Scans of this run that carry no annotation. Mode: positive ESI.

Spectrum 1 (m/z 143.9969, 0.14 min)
over 40%: [84.9599]
10 to 40%: [102.9703; 120.9809; 122.0193]
up to 10%: [85.0285; 99.0441]

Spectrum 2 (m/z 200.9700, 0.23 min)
over 40%: [128.0193; 190.9888]
10 to 40%: [129.0203; 130.0167; 134.9989; 162.9939; 185.9856; 186.9843; 191.9896; 200.9729]

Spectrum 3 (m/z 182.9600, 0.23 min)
over 40%: [117.9905; 136.0011; 149.0082]
10 to 40%: [118.9914; 119.9877; 137.0021; 137.9983; 140.0028]
up to 10%: [99.9799; 141.0064]

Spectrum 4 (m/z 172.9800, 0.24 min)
over 40%: [128.0191; 132.8898; 132.9015; 150.9005]
10 to 40%: [64.0162; 84.9600; 149.0081; 150.0069; 150.0173; 168.9106]

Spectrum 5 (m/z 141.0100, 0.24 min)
over 40%: [117.9905; 136.0011]
10 to 40%: [58.9538; 80.9480; 82.9450; 99.9799]
up to 10%: [100.0244; 118.9913; 137.0021]

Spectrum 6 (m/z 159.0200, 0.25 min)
over 40%: [117.9905; 136.0012]
10 to 40%: [58.9538; 64.0162]
up to 10%: [99.9799; 118.9915; 137.0022; 141.0066]

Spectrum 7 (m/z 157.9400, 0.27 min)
over 40%: [117.9905; 136.0011]
10 to 40%: [64.0162; 84.9598]
up to 10%: [58.0656; 58.9538; 74.9312; 99.9799; 102.9703; 141.0063]

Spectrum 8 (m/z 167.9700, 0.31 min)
over 40%: [84.9598; 128.0193]
10 to 40%: [100.0244; 102.9703; 120.9808; 146.0299]
up to 10%: [64.0162; 110.0087; 118.0349; 143.9969]

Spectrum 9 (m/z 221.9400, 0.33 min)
over 40%: [84.9598; 128.0193; 164.9207; 198.9261; 208.9550; 216.9367; 221.9423]
10 to 40%: [100.0244; 146.0299; 216.9025]

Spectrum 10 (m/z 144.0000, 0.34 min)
over 40%: [84.9598]
10 to 40%: [102.0219; 102.9703; 119.9877; 120.9808; 130.0167; 137.9983]
up to 10%: [60.9510; 107.0009; 129.0204]

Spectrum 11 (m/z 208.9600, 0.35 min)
over 40%: [113.0574]
10 to 40%: [80.9481; 82.9451; 84.9598; 167.0322; 180.9599]
up to 10%: [128.0193; 168.0332; 189.0132; 191.0113]

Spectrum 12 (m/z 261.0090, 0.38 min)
over 40%: [84.9598; 117.0397; 145.0347; 189.0245; 214.9037; 261.0095]
10 to 40%: [119.0190; 163.0452; 171.0139; 199.0089]

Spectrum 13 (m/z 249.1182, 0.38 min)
over 40%: [159.0504; 177.0610]
10 to 40%: [80.9480; 84.9598; 128.0194; 149.0661; 202.9206; 220.9314; 225.9356; 226.9296]

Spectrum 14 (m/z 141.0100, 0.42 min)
over 40%: [100.0244; 117.9905; 136.0011]
10 to 40%: [58.9538; 113.9638; 118.0349]
up to 10%: [82.0139; 99.9799; 118.9914; 137.0020]

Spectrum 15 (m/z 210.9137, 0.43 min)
over 40%: [56.9653; 80.9481; 84.9599; 125.0233]
10 to 40%: [81.0338; 82.9452; 97.9915; 141.9696; 189.0070; 205.0023]

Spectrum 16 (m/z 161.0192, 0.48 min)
over 40%: [84.9598; 113.9637; 119.9877; 137.9982]
10 to 40%: [56.9653; 102.9707; 118.9913; 131.9744; 137.0022; 161.0183]

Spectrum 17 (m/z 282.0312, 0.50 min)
over 40%: [179.0591; 259.0157]
10 to 40%: [80.9479; 127.0732; 161.0486; 164.9206; 197.0254; 241.0049; 265.0205; 277.0275]

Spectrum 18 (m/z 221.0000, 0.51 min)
over 40%: [127.0731]
10 to 40%: [125.9359; 159.0396; 161.0188; 161.0484; 179.0593; 179.9814; 197.9918; 203.0297; 220.9960]

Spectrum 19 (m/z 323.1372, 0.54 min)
over 40%: [219.0543]
10 to 40%: [133.0177; 191.0591; 237.0648; 283.0103]
up to 10%: [80.9482; 151.0278; 209.0701; 220.0572; 265.0000]

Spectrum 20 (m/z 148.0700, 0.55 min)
over 40%: [105.0386]
10 to 40%: [59.0496; 96.0332; 114.0439]
up to 10%: [56.9653; 88.9526; 107.9506; 125.9610; 130.9664; 133.0175]

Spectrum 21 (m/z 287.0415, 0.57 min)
over 40%: [157.0838; 241.0362]
10 to 40%: [207.0320]
up to 10%: [84.9598; 124.9524; 175.0816; 182.9945; 201.0049; 240.9107; 241.0134]

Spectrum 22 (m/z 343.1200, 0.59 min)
over 40%: [191.0591; 209.0256; 227.0360; 307.1422]
10 to 40%: [133.0173; 189.0436; 209.0695]
up to 10%: [56.9654; 151.0278; 173.0488]

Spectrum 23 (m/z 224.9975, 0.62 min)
over 40%: [130.9791; 139.0347; 148.9899; 205.0163; 207.0317]
10 to 40%: [146.9740; 157.0840; 187.0053; 197.0762; 224.9978]

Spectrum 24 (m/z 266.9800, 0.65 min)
over 40%: [157.0836; 203.0228; 221.0335; 231.0073]
10 to 40%: [114.9232; 185.0122; 190.9762; 191.0595; 249.0175]
up to 10%: [73.0289]

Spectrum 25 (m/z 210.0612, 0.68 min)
over 40%: [187.0452; 205.0559]
10 to 40%: [143.0553; 161.0659; 166.0714; 184.0818; 210.0610]
up to 10%: [188.0472; 206.0574]

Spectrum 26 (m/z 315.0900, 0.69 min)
over 40%: [205.0560; 253.0921; 315.0920]
10 to 40%: [187.0452; 209.1025; 227.1132; 235.0816; 271.1028; 297.0807]
up to 10%: [161.0665]

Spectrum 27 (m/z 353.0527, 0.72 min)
over 40%: [225.0049; 353.0523]
10 to 40%: [206.9936; 243.0154]

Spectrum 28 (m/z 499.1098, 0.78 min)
over 40%: [225.0046; 353.0522]
10 to 40%: [206.9951; 371.0524]
up to 10%: [243.0161]

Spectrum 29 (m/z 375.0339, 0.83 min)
over 40%: [375.0327]
10 to 40%: [80.9484]
up to 10%: [51.2470; 51.4305; 53.0916; 79.1531; 133.4413; 142.5016; 173.4696; 191.0297]

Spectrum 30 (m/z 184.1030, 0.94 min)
over 40%: [84.9599]
10 to 40%: [102.0914; 102.9704; 113.9639; 114.9565; 116.9721; 117.9799; 119.9878; 131.9745; 143.9969]

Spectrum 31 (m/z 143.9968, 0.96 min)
over 40%: [84.9599]
10 to 40%: [102.9703; 122.0193]
up to 10%: [71.0495; 99.0441; 120.9809]

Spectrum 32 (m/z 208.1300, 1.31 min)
over 40%: [84.9599; 143.9969]
10 to 40%: [102.9702; 125.9864; 149.0600; 149.0961; 208.1340]
up to 10%: [80.9479; 82.9452; 150.0663]

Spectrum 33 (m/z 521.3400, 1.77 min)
over 40%: [102.0914; 485.3582]
10 to 40%: [302.1954; 486.3617]
up to 10%: [128.1067; 184.1694]

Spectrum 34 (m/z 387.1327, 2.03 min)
over 40%: [231.0542; 387.1328]
10 to 40%: [213.0430; 249.0650]
up to 10%: [87.0443]

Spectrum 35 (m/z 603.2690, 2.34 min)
over 40%: [245.0696; 263.0800; 415.1642]
10 to 40%: [227.0589]
up to 10%: [246.0730; 416.1674]

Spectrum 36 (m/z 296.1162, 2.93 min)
over 40%: [255.0901; 273.1007; 291.1111]
up to 10%: [199.0641; 217.0757; 225.0801; 237.0798; 243.0910; 274.1035; 292.1146]

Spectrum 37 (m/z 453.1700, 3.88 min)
over 40%: [453.1679]
10 to 40%: [159.0759]
up to 10%: [53.9593; 80.9485; 89.0600; 89.9546; 96.0480; 166.9349; 199.7718]

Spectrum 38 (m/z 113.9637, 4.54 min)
over 40%: [71.0294]
10 to 40%: [80.0346]
up to 10%: [62.0242; 72.9374; 79.0544; 90.9477; 96.0808]

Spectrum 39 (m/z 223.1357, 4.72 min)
over 40%: [208.1123; 223.1357]
10 to 40%: [113.9638; 141.9587; 155.9748; 159.9693; 177.9566; 200.9724]
up to 10%: [156.9826; 209.1178]

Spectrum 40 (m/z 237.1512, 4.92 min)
over 40%: [222.1280; 237.1511]
10 to 40%: [208.1122]
up to 10%: [194.0956; 209.1194; 223.1321]

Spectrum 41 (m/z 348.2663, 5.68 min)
over 40%: [135.0805; 177.1275; 205.1589; 291.1952; 319.2264; 348.2659]
10 to 40%: [80.9481; 87.0442; 123.0803; 179.1437]

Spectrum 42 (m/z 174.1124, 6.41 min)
over 40%: [151.9409; 174.1134]
10 to 40%: [92.9039; 116.9722; 133.9303; 169.9513]

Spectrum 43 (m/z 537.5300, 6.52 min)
over 40%: [282.2786]
10 to 40%: [281.2949; 299.3057]
up to 10%: [283.2806]

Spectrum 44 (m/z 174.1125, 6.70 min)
over 40%: [151.9410; 174.1133]
10 to 40%: [92.9038; 133.9304; 169.9510]
up to 10%: [116.9722]

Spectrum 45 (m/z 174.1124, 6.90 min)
over 40%: [151.9409; 174.1132]
10 to 40%: [92.9037; 133.9303; 169.9511]
up to 10%: [116.9723]

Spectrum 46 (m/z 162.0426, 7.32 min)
over 40%: [121.0162; 139.0268; 162.0428]
10 to 40%: [122.0715]
up to 10%: [60.0812; 98.0003; 121.0760; 140.0819]

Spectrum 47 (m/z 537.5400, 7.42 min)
over 40%: [282.2787]
10 to 40%: [281.2962; 299.3051]
up to 10%: [80.9478; 282.3067; 333.2247]

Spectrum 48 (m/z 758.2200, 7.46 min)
over 40%: [91.0573; 167.0556; 299.0611]
10 to 40%: [225.0438; 239.0957; 281.0523; 344.9773; 355.0697; 359.0280; 429.0907]

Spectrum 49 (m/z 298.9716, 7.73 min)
over 40%: [90.9766; 162.9979]
10 to 40%: [80.9481; 82.9450; 184.8895]
up to 10%: [87.0441; 87.9767; 139.8327; 159.0433; 255.1326]

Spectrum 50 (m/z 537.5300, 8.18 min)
over 40%: [282.2786]
10 to 40%: [80.9480; 82.9452; 281.2954; 299.3048]
up to 10%: [184.8887; 283.2830]

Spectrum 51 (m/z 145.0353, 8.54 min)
over 40%: [84.9598; 122.0192]
10 to 40%: [102.9703; 121.9662]
up to 10%: [62.9294; 99.0440; 100.1121; 120.9809]

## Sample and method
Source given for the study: environmental samples
Instrument: Q Exactive
Preparation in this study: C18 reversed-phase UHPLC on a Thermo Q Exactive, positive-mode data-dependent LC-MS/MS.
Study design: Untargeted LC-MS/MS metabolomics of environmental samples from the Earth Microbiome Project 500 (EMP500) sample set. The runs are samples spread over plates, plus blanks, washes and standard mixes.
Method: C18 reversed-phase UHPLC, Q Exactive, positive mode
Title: EMP 500 Metabolomics
Accession: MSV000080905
